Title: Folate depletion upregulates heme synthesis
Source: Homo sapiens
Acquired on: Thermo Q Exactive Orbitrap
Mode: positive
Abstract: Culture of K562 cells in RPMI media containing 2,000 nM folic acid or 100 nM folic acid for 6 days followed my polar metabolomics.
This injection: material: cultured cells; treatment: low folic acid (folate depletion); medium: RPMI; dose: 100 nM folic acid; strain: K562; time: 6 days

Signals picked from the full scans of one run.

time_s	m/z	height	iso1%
486	181.059	1.5e5	-
486	158.093	1.4e5	-
486	185.008	1.3e5	-
486	335.080	1.3e5	-
486	166.998	1.3e5	-
486	234.185	1.2e5	-
486	171.070	1.0e5	-
488	279.119	1.2e6	11
488	174.063	7.5e5	-
488	171.064	6.9e5	-
488	74.024	4.6e5	-
488	75.026	3.1e5	-
488	167.053	2.4e5	-
488	224.113	2.0e5	-
488	77.027	1.8e5	-
488	78.037	1.5e5	-
488	263.124	1.1e5	-
490	232.082	1.2e6	12
490	248.077	6.3e5	-
490	204.087	5.6e5	-
490	301.067	4.9e5	-
490	376.086	4.2e5	-
490	247.129	3.5e5	-
490	121.040	3.3e5	-
490	123.055	2.6e5	-
490	139.050	2.3e5	-
490	345.093	2.2e5	-
490	397.146	2.0e5	-
490	409.088	1.8e5	-
490	365.098	1.8e5	-
490	788.616	1.8e5	-
490	198.040	1.8e5	-
490	216.018	1.7e5	-
490	228.098	1.5e5	-
490	149.035	1.5e5	-
490	109.040	1.5e5	-
490	188.092	1.5e5	-
490	196.061	1.3e5	-
490	330.081	1.3e5	-
490	762.591	1.2e5	-
492	354.103	8.9e5	-
492	213.016	6.1e5	-
492	344.090	5.5e5	-
492	304.103	5.1e5	-
492	299.040	4.9e5	-
492	227.103	4.3e5	-
492	271.056	4.1e5	-
492	328.066	4.0e5	-
492	164.995	3.9e5	-
492	359.101	2.6e5	-
492	245.113	2.5e5	-
492	186.076	1.9e5	-
492	347.089	1.7e5	-
492	322.113	1.6e5	-
492	255.062	1.6e5	-
492	375.103	1.5e5	-
492	386.072	1.4e5	-
492	321.022	1.4e5	-
492	343.077	1.3e5	-
492	478.113	1.3e5	-
492	358.125	1.2e5	-
492	141.018	1.2e5	-
492	349.088	1.1e5	-
492	331.114	1.1e5	-
492	420.319	1.1e5	-
492	317.049	1.1e5	-
494	160.061	1.4e6	-
494	269.039	8.3e5	-
494	168.077	8.3e5	-
494	299.087	6.9e5	-
494	344.061	6.9e5	-
494	318.082	5.8e5	-
494	203.103	5.0e5	-
494	88.039	4.7e5	-
494	171.040	3.7e5	-
494	185.127	3.6e5	-
494	236.150	3.5e5	-
494	296.098	3.4e5	-
494	173.021	3.2e5	-
494	189.037	3.1e5	-
494	274.103	3.0e5	-
494	348.056	2.8e5	-
494	273.072	2.3e5	-
494	336.093	2.1e5	-
494	288.071	1.9e5	-
494	350.072	1.9e5	-
494	432.118	1.9e5	-
494	326.050	1.9e5	-
494	302.098	1.8e5	-
494	153.018	1.7e5	-
494	98.984	1.7e5	-
494	341.098	1.5e5	-
494	221.113	1.5e5	-
494	177.088	1.4e5	-
494	302.087	1.4e5	-
494	406.099	1.3e5	-
494	389.120	1.3e5	-
494	399.104	1.2e5	-
494	388.087	1.1e5	-
494	286.103	1.1e5	-
494	361.088	1.1e5	-
494	413.063	1.1e5	-
494	349.125	1.0e5	-
496	295.051	1.4e6	18
496	403.128	1.4e6	18
496	319.009	1.3e6	-
496	447.066	1.0e6	18
496	215.019	9.0e5	-
496	303.119	7.3e5	-
496	158.056	6.6e5	-
496	247.045	6.3e5	-
496	337.020	6.3e5	-
496	332.064	6.2e5	-
496	143.045	6.0e5	-
496	269.027	5.8e5	-
496	243.061	5.6e5	-
496	329.062	5.6e5	-
496	297.027	5.0e5	-
496	360.056	4.5e5	-
496	150.076	4.2e5	-
496	377.082	3.7e5	-
496	287.124	3.7e5	-
496	297.040	3.4e5	-
496	333.093	3.4e5	-
496	235.093	3.4e5	-
496	235.030	3.2e5	-
496	272.088	3.1e5	-
496	255.098	3.0e5	-
496	431.089	2.9e5	-
496	235.062	2.5e5	-
496	352.055	2.5e5	-
496	201.051	2.5e5	-
496	263.057	2.3e5	-
496	291.119	2.3e5	-
496	290.087	2.1e5	-
496	321.093	2.0e5	-
496	271.093	1.9e5	-
496	251.007	1.9e5	-
496	250.092	1.9e5	-
496	326.098	1.7e5	-
496	491.115	1.7e5	-
496	334.983	1.6e5	-
496	405.114	1.5e5	-
496	242.077	1.4e5	-
496	388.127	1.4e5	-
496	236.059	1.4e5	-
496	284.088	1.4e5	-
496	216.087	1.4e5	-
496	188.056	1.3e5	-
496	280.103	1.3e5	-
496	248.096	1.3e5	-
496	354.083	1.3e5	-
496	320.098	1.2e5	-
496	365.083	1.1e5	-
496	273.061	1.0e5	-
499	264.108	9.6e5	-
499	302.053	7.7e5	-
499	319.023	7.3e5	-
499	305.098	6.1e5	-
499	148.061	5.9e5	-
499	122.027	5.1e5	-
499	401.119	4.0e5	-
499	154.071	3.8e5	-
499	218.048	3.3e5	-
499	137.045	2.1e5	-
499	336.082	2.1e5	-
499	390.066	1.9e5	-
499	330.130	1.9e5	-
499	189.051	1.9e5	-
499	237.051	1.9e5	-
499	125.035	1.8e5	-
499	346.077	1.8e5	-
499	177.051	1.7e5	-
499	133.061	1.6e5	-
499	318.027	1.6e5	-
499	171.029	1.6e5	-
499	378.103	1.5e5	-
499	373.088	1.4e5	-
499	319.113	1.4e5	-
499	263.087	1.4e5	-
499	347.108	1.4e5	-
499	316.188	1.3e5	-
499	301.103	1.3e5	-
499	329.098	1.2e5	-
499	333.129	1.2e5	-
499	124.039	1.1e5	-
501	205.068	9.6e5	-
501	234.077	8.2e5	-
501	201.016	4.5e5	-
501	424.102	3.8e5	-
501	174.076	2.8e5	-
501	415.135	2.6e5	-
501	313.066	2.5e5	-
501	90.055	2.3e5	-
501	222.998	2.1e5	-
501	285.072	1.7e5	-
501	114.066	1.6e5	-
501	363.104	1.6e5	-
501	356.098	1.3e5	-
501	104.107	1.3e5	-
501	359.002	1.3e5	-
501	252.108	1.2e5	-
501	257.113	1.1e5	-
501	283.056	1.1e5	-
501	288.083	1.1e5	-
501	407.093	1.1e5	-
503	325.031	6.7e5	-
503	181.009	5.0e5	-
503	269.077	2.8e5	-
503	157.061	2.1e5	-
503	324.035	1.8e5	-
503	317.033	1.6e5	-
505	353.059	1.5e6	13
505	284.077	1.1e6	-
505	234.097	4.7e5	-
505	147.077	4.0e5	-
505	236.113	3.6e5	-
505	322.106	3.6e5	-
505	238.083	1.3e5	-
507	277.103	9.3e5	-
507	192.087	6.8e5	-
507	256.093	4.0e5	-
507	261.072	3.5e5	-
507	350.101	3.3e5	-
507	312.083	2.9e5	-
507	194.045	2.8e5	-
507	241.082	2.3e5	-
507	262.092	2.3e5	-
507	301.056	2.2e5	-
507	283.092	2.1e5	-
507	241.046	2.0e5	-
507	224.067	1.6e5	-
507	218.114	1.5e5	-
507	324.092	1.3e5	-
507	369.094	1.3e5	-
509	220.082	1.5e6	8
509	297.098	1.5e6	-
509	227.055	1.4e6	-
509	298.056	1.1e6	-
509	214.091	1.1e6	-
509	130.050	9.5e5	-
509	336.053	9.0e5	-
509	202.072	8.8e5	-
509	225.040	8.1e5	-
509	167.034	8.1e5	-
509	491.145	7.8e5	-
509	316.066	7.7e5	-
509	166.071	7.6e5	-
509	257.049	7.6e5	-
509	281.068	7.6e5	-
509	717.062	7.3e5	-
509	448.051	7.2e5	-
509	207.098	7.1e5	-
509	342.045	6.9e5	-
509	258.061	6.7e5	-
509	397.146	6.7e5	-
509	173.056	6.5e5	-
509	287.087	6.1e5	-
509	209.045	5.8e5	-
509	179.041	5.7e5	-
509	190.071	5.5e5	-
509	176.056	5.5e5	-
509	245.077	5.4e5	-
509	128.034	5.3e5	-
509	393.051	5.3e5	-
509	231.050	5.2e5	-
509	156.029	5.1e5	-
509	158.045	5.1e5	-
509	172.061	5.0e5	-
509	231.061	4.9e5	-
509	214.035	4.2e5	-
509	170.045	4.0e5	-
509	200.056	4.0e5	-
509	218.030	3.9e5	-
509	206.066	3.9e5	-
509	250.056	3.7e5	-
509	326.125	3.6e5	-
509	194.066	3.5e5	-
509	256.045	3.4e5	-
509	263.000	3.3e5	-
509	154.014	3.1e5	-
509	144.029	2.8e5	-
509	398.093	2.8e5	-
509	274.056	2.8e5	-
509	246.061	2.8e5	-
509	195.029	2.6e5	-
509	450.048	2.6e5	-
509	270.061	2.6e5	-
509	286.056	2.5e5	-
509	352.088	2.5e5	-
509	276.072	2.5e5	-
509	213.040	2.5e5	-
509	291.082	2.5e5	-
509	291.071	2.4e5	-
509	255.061	2.3e5	-
509	278.087	2.2e5	-
509	123.044	2.1e5	-
509	187.035	2.1e5	-
509	273.061	2.1e5	-
509	154.050	2.0e5	-
509	142.050	2.0e5	-
509	346.125	2.0e5	-
509	402.067	1.9e5	-
509	181.038	1.9e5	-
509	139.039	1.9e5	-
509	219.062	1.9e5	-
509	257.067	1.8e5	-
509	188.056	1.8e5	-
509	272.077	1.7e5	-
509	384.114	1.7e5	-
509	390.044	1.6e5	-
509	230.114	1.6e5	-
509	244.093	1.6e5	-
509	284.040	1.6e5	-
509	244.046	1.5e5	-
509	213.051	1.4e5	-
509	253.081	1.4e5	-
509	325.067	1.4e5	-
509	210.040	1.3e5	-
509	126.055	1.3e5	-
509	364.088	1.3e5	-
509	209.056	1.1e5	-
509	313.176	1.1e5	-
509	186.088	1.1e5	-
509	88.076	1.0e5	-
509	380.083	1.0e5	-
511	340.047	1.3e6	-
511	711.071	1.3e6	-
511	715.065	1.2e6	-
511	238.092	1.1e6	-
511	446.054	1.1e6	-
511	277.056	1.0e6	-
511	210.061	1.0e6	-
511	234.061	1.0e6	-
511	444.057	9.6e5	-
511	314.085	8.6e5	-
511	709.074	7.4e5	-
511	223.081	7.1e5	-
511	285.047	6.1e5	-
511	499.058	5.9e5	-
511	177.044	5.4e5	-
511	497.061	5.3e5	-
511	277.199	5.0e5	-
511	119.034	5.0e5	-
511	501.055	4.8e5	-
511	391.054	4.0e5	-
511	169.050	3.7e5	-
511	442.060	3.6e5	-
511	187.060	3.6e5	-
511	236.077	3.5e5	-
511	338.342	3.5e5	-
511	192.051	3.4e5	-
511	230.077	3.3e5	-
511	232.045	3.3e5	-
511	242.030	3.2e5	-
511	140.034	3.2e5	-
511	287.045	3.2e5	-
511	264.071	3.1e5	-
511	151.039	3.1e5	-
511	283.050	3.1e5	-
511	294.082	3.1e5	-
511	174.040	3.0e5	-
511	719.059	2.9e5	-
511	161.096	2.7e5	-
511	395.048	2.7e5	-
511	161.056	2.6e5	-
511	215.067	2.6e5	-
511	256.082	2.6e5	-
511	146.045	2.5e5	-
511	303.082	2.4e5	-
511	259.044	2.3e5	-
511	197.045	2.3e5	-
511	503.052	2.2e5	-
511	362.071	2.2e5	-
511	339.140	2.1e5	-
511	240.108	2.1e5	-
511	351.104	2.1e5	-
511	306.082	2.0e5	-
511	153.066	2.0e5	-
511	474.105	2.0e5	-
511	162.040	1.9e5	-
511	80.948	1.9e5	-
511	227.067	1.9e5	-
511	266.087	1.8e5	-
511	293.098	1.7e5	-
511	168.030	1.6e5	-
511	189.039	1.5e5	-
511	155.034	1.4e5	-
511	199.024	1.4e5	-
511	337.161	1.3e5	-
514	216.051	1.4e6	8
514	85.029	1.4e6	-
514	127.039	1.1e6	-
514	162.076	1.1e6	-
514	182.045	1.0e6	-
514	163.060	9.3e5	-
514	233.077	8.8e5	-
514	302.071	7.6e5	-
514	357.114	6.7e5	-
514	341.124	6.6e5	-
